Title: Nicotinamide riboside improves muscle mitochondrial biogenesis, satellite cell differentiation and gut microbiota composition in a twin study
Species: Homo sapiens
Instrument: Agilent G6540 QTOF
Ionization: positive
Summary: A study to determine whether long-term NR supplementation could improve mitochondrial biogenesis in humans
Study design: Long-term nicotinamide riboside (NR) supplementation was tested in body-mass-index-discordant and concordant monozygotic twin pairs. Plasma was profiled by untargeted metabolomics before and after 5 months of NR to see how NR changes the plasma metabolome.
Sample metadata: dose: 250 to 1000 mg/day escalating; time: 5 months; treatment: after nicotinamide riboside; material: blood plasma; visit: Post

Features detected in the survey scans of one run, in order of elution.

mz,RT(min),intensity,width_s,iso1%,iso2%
205.082,7.21,6.4e2,2,-,-
383.399,7.22,1.4e3,43,-,-
308.295,7.22,7.0e2,15,-,-
124.039,7.22,4.9e2,4,-,-
138.057,7.22,4.0e2,8,-,-
186.981,7.23,5.6e2,12,-,-
469.392,7.23,4.5e2,18,-,-
497.424,7.23,4.3e2,5,-,-
244.191,7.24,9.6e2,9,-,-
156.113,7.24,5.3e2,8,-,-
174.955,7.24,3.6e2,9,-,-
237.233,7.25,5.3e2,21,-,-
112.039,7.25,4.7e2,12,-,-
227.175,7.26,7.0e2,35,-,-
540.448,7.26,6.4e2,13,-,-
198.159,7.26,5.2e2,5,-,-
316.321,7.26,4.8e2,12,-,-
223.215,7.26,3.9e2,6,-,-
167.011,7.27,4.9e2,4,-,-
114.092,7.27,4.4e2,10,-,-
195.185,7.28,6.9e2,7,-,-
137.070,7.28,4.2e2,9,-,-
141.101,7.28,3.9e2,5,-,-
129.103,7.29,1.7e3,3,-,-
347.138,7.29,1.5e3,4,-,-
84.081,7.29,1.3e3,3,-,-
492.117,7.29,4.4e2,3,-,-
142.096,7.30,6.1e2,4,-,-
170.093,7.30,5.3e2,5,-,-
628.496,7.30,3.9e2,13,-,-
493.120,7.31,9.5e2,3,-,-
191.078,7.31,6.1e2,4,-,-
229.198,7.31,4.7e2,5,-,-
90.935,7.32,4.9e2,15,-,-
242.222,7.32,4.7e2,5,-,-
199.127,7.32,3.8e2,4,-,-
237.008,7.33,4.1e2,4,-,-
210.160,7.33,4.0e2,11,-,-
428.380,7.33,3.7e2,19,-,-
145.985,7.34,7.1e2,5,-,-
184.984,7.34,4.4e2,7,-,-
679.510,7.34,3.8e2,10,-,-
208.134,7.36,7.5e2,20,-,-
223.990,7.36,6.2e2,5,-,-
141.959,7.37,1.2e3,9,-,-
557.448,7.37,4.0e2,12,-,-
149.024,7.38,6.9e2,7,-,-
225.129,7.38,5.5e2,4,-,-
237.230,7.38,5.0e2,6,-,-
222.113,7.39,8.5e2,15,-,-
377.325,7.39,5.5e2,9,-,-
182.985,7.41,1.5e3,15,-,-
378.322,7.41,6.4e2,9,-,-
111.055,7.41,4.0e2,13,-,-
288.290,7.42,1.3e3,24,-,-
212.144,7.42,7.2e2,37,-,-
166.122,7.42,4.7e2,11,-,-
152.118,7.43,8.1e2,18,-,-
336.323,7.43,6.3e2,15,-,-
395.355,7.43,5.0e2,9,-,-
199.129,7.44,5.7e2,2,-,-
428.338,7.44,4.2e2,21,-,-
340.348,7.44,3.8e2,7,-,-
209.946,7.44,3.8e2,9,-,-
527.157,7.45,5.4e2,7,-,-
239.148,7.45,3.9e2,7,-,-
628.501,7.46,4.3e2,7,-,-
413.267,7.46,3.7e2,7,-,-
408.371,7.47,1.1e3,9,-,-
172.956,7.47,8.5e2,10,-,-
145.076,7.47,5.5e2,18,-,-
707.489,7.47,4.6e2,14,-,-
156.114,7.47,3.7e2,5,-,-
174.955,7.49,4.3e2,4,-,-
316.322,7.49,3.8e2,6,-,-
214.179,7.49,3.8e2,12,-,-
131.929,7.49,3.7e2,10,-,-
125.986,7.50,7.2e2,4,-,-
64.016,7.51,1.3e3,15,-,-
497.426,7.51,3.9e2,13,-,-
181.131,7.51,3.7e2,13,-,-
181.988,7.53,5.2e2,6,-,-
123.055,7.53,3.9e2,7,-,-
199.129,7.54,6.6e2,10,-,-
103.050,7.54,6.1e2,7,-,-
203.061,7.54,5.7e2,7,-,-
279.161,7.54,4.8e2,9,-,-
237.231,7.54,3.9e2,6,-,-
394.165,7.55,8.9e2,17,-,-
114.055,7.55,5.3e2,10,-,-
90.935,7.55,4.5e2,5,-,-
111.055,7.55,4.4e2,16,-,-
200.162,7.55,4.3e2,6,-,-
469.396,7.55,4.2e2,6,-,-
355.011,7.56,1.6e3,4,-,-
357.008,7.56,8.8e2,4,-,-
239.081,7.56,6.9e2,6,-,-
439.382,7.57,6.4e2,31,-,-
239.148,7.57,4.6e2,6,-,-
300.203,7.57,3.6e2,16,-,-
571.462,7.58,5.2e2,24,-,-
112.006,7.59,4.5e2,5,-,-
162.127,7.59,4.3e2,16,-,-
110.008,7.60,2.3e3,5,-,-
311.969,7.60,7.1e2,2,-,-
111.010,7.60,6.9e2,2,-,-
223.991,7.60,6.5e2,6,-,-
483.406,7.60,5.6e2,5,-,-
240.018,7.60,4.8e2,4,-,-
182.962,7.60,3.8e2,5,-,-
239.016,7.61,1.3e3,6,-,-
350.016,7.61,1.0e3,4,-,-
223.989,7.61,9.5e2,5,-,-
265.016,7.61,7.5e2,2,-,-
156.964,7.61,7.1e2,3,-,-
197.990,7.61,6.8e2,4,-,-
241.015,7.61,5.1e2,4,-,-
358.367,7.61,4.1e2,7,-,-
139.123,7.62,1.2e3,4,-,-
255.938,7.63,3.9e2,6,-,-
483.413,7.63,3.8e2,3,-,-
340.348,7.64,5.0e2,6,-,-
210.160,7.64,4.1e2,6,-,-
289.293,7.65,4.1e2,10,-,-
157.170,7.65,3.8e2,3,-,-
350.327,7.66,1.1e3,31,-,-
272.232,7.66,7.4e2,10,-,-
364.340,7.66,6.2e2,19,-,-
395.358,7.66,4.7e2,6,-,-
708.508,7.67,5.8e2,16,-,-
279.158,7.67,5.1e2,10,-,-
336.322,7.68,7.8e2,11,-,-
212.142,7.68,4.8e2,5,-,-
257.221,7.68,4.3e2,5,-,-
527.437,7.68,3.9e2,8,-,-
370.999,7.69,1.4e3,3,-,-
697.030,7.69,1.2e3,2,-,-
119.090,7.69,1.1e3,12,-,-
469.390,7.69,4.6e2,13,-,-
214.252,7.69,4.4e2,6,-,-
719.006,7.69,4.4e2,2,-,-
184.985,7.69,4.1e2,7,-,-
168.124,7.70,7.0e2,10,-,-
483.407,7.70,5.7e2,22,-,-
372.996,7.70,5.4e2,2,-,-
112.039,7.70,5.3e2,12,-,-
428.336,7.70,5.2e2,34,-,-
123.055,7.71,4.6e2,7,-,-
227.174,7.72,8.3e2,16,-,-
437.344,7.72,5.9e2,5,-,-
413.270,7.72,4.3e2,4,-,-
136.048,7.72,4.2e2,6,-,-
346.008,7.72,3.8e2,4,-,-
237.232,7.73,6.3e2,13,-,-
156.112,7.73,5.8e2,4,-,-
193.144,7.73,4.9e2,7,-,-
208.135,7.73,4.1e2,3,-,-
124.040,7.74,3.9e2,8,-,-
540.446,7.76,7.9e2,15,-,-
143.118,7.76,5.8e2,63,-,-
226.161,7.77,6.3e2,4,-,-
229.199,7.77,4.7e2,7,-,-
311.315,7.77,4.2e2,3,-,-
437.345,7.79,5.9e2,9,-,-
235.001,7.80,4.5e2,8,-,-
347.016,7.81,4.9e2,11,-,-
242.222,7.81,4.0e2,4,-,-
308.294,7.82,5.5e2,7,-,-
181.169,7.82,3.8e2,9,-,-
181.133,7.83,5.9e2,5,-,-
208.131,7.83,5.8e2,5,-,-
145.986,7.83,4.3e2,11,-,-
125.986,7.84,7.5e2,9,-,-
312.361,7.84,5.4e2,4,-,-
333.300,7.84,4.0e2,7,-,-
152.117,7.85,5.8e2,4,-,-
408.365,7.85,5.6e2,4,-,-
90.935,7.85,4.5e2,18,-,-
172.956,7.86,5.7e2,11,-,-
395.355,7.86,5.6e2,13,-,-
184.985,7.86,4.5e2,5,-,-
266.224,7.87,5.2e2,3,-,-
214.179,7.87,4.6e2,4,-,-
273.256,7.88,4.6e2,4,-,-
394.165,7.89,8.7e2,15,-,-
124.039,7.89,4.5e2,9,-,-
222.113,7.90,1.1e3,17,-,-
193.144,7.91,9.6e2,4,-,-
229.199,7.91,6.1e2,2,-,-
437.349,7.92,5.8e2,3,-,-
112.039,7.92,5.3e2,18,-,-
212.143,7.92,4.8e2,24,-,-
383.399,7.93,1.9e3,43,-,-
263.014,7.93,5.5e2,4,-,-
145.073,7.93,4.3e2,6,-,-
142.939,7.94,1.2e3,8,-,-
675.675,7.94,6.6e2,6,64,-
316.321,7.94,5.0e2,37,-,-
237.231,7.94,4.8e2,17,-,-
236.947,7.94,4.1e2,9,-,-
